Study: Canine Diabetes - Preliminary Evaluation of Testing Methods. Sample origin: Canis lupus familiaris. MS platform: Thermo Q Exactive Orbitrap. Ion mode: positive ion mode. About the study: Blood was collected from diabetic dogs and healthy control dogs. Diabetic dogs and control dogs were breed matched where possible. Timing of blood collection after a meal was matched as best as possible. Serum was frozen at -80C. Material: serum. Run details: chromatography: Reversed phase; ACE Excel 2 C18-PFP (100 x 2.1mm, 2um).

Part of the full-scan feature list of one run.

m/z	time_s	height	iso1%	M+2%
405.285	752	1.5e5	-	-
236.106	752	1.1e5	-	-
878.639	752	8.7e4	42	-
211.169	752	8.3e4	-	-
202.509	752	7.5e4	-	-
448.337	753	3.4e5	16	-
439.823	753	1.4e5	49	-
450.815	753	1.1e5	49	-
711.505	753	1.0e5	89	-
535.386	753	8.5e4	43	-
504.357	753	8.0e4	-	-
199.169	754	8.8e5	12	-
209.153	754	7.4e5	15	-
468.308	754	6.0e5	27	-
111.116	754	4.7e5	-	-
256.226	754	4.0e5	17	-
278.208	754	3.4e5	-	-
616.444	754	2.4e5	67	-
217.179	754	2.4e5	-	-
104.107	754	1.9e5	-	-
193.122	754	1.5e5	-	-
513.372	754	8.7e4	-	-
215.983	754	8.2e4	-	-
502.292	755	8.9e4	-	-
476.277	755	8.2e4	-	-
607.931	755	8.1e4	100	-
521.384	757	3.4e5	62	-
92.503	757	1.5e5	-	-
688.520	757	1.3e5	-	-
512.871	757	1.2e5	33	-
689.485	757	1.2e5	81	-
542.425	757	1.2e5	-	-
834.613	757	1.1e5	50	-
417.810	757	1.1e5	44	-
523.862	757	9.1e4	-	-
219.112	758	2.5e5	-	-
494.324	758	2.4e5	37	-
594.432	758	2.3e5	72	-
426.323	758	2.1e5	56	-
598.452	758	1.1e5	26	-
428.801	758	7.3e4	68	-
311.126	759	8.4e4	-	-
518.323	760	6.3e5	27	-
499.872	760	1.8e5	-	-
278.639	760	1.3e5	-	-
585.917	760	9.4e4	64	-
287.625	760	8.3e4	-	-
89.008	760	3.8e5	-	-
290.208	760	2.6e5	-	-
542.324	760	2.5e5	-	-
268.227	760	2.3e5	-	-
490.858	760	1.4e5	48	-
501.848	760	8.8e4	61	-
180.102	761	3.6e5	-	-
99.014	761	1.6e5	-	-
499.371	762	3.1e5	18	-
219.195	762	1.8e5	-	-
236.221	762	1.5e5	-	-
667.479	762	1.3e5	71	-
299.257	762	1.2e5	-	-
317.268	762	7.5e4	-	-
368.279	763	1.6e5	-	-
563.905	763	9.0e4	75	-
572.418	764	2.2e5	62	-
544.338	765	1.8e5	-	-
225.148	765	1.0e5	-	-
644.494	765	9.3e4	-	-
502.292	765	8.2e4	-	-
208.098	766	7.3e5	20	-
437.193	766	3.5e5	35	-
477.358	766	2.4e5	58	-
197.153	766	1.6e5	-	-
92.503	766	1.4e5	-	-
415.211	766	1.4e5	-	-
432.237	766	1.1e5	-	-
790.585	766	8.0e4	-	-
185.626	766	7.7e4	-	-
299.257	767	2.3e5	-	-
281.247	767	1.8e5	-	-
110.989	767	1.8e5	-	-
645.462	767	1.3e5	67	-
219.138	767	9.8e4	-	-
468.845	767	9.4e4	53	-
228.124	767	9.2e4	-	-
104.107	768	3.7e5	-	-
266.638	768	3.1e5	-	-
275.625	768	2.1e5	36	-
321.205	768	1.4e5	-	-
165.091	768	1.4e5	-	-
197.537	768	1.4e5	-	-
516.305	768	1.2e5	-	-
274.625	768	1.1e5	-	-
296.138	768	8.9e4	-	-
541.891	768	8.0e4	76	-
550.406	769	2.2e5	63	-
183.174	769	1.1e5	-	-
552.882	769	8.2e4	53	-
479.836	769	8.2e4	-	-
623.452	770	1.4e5	68	-
227.200	771	1.8e5	-	-
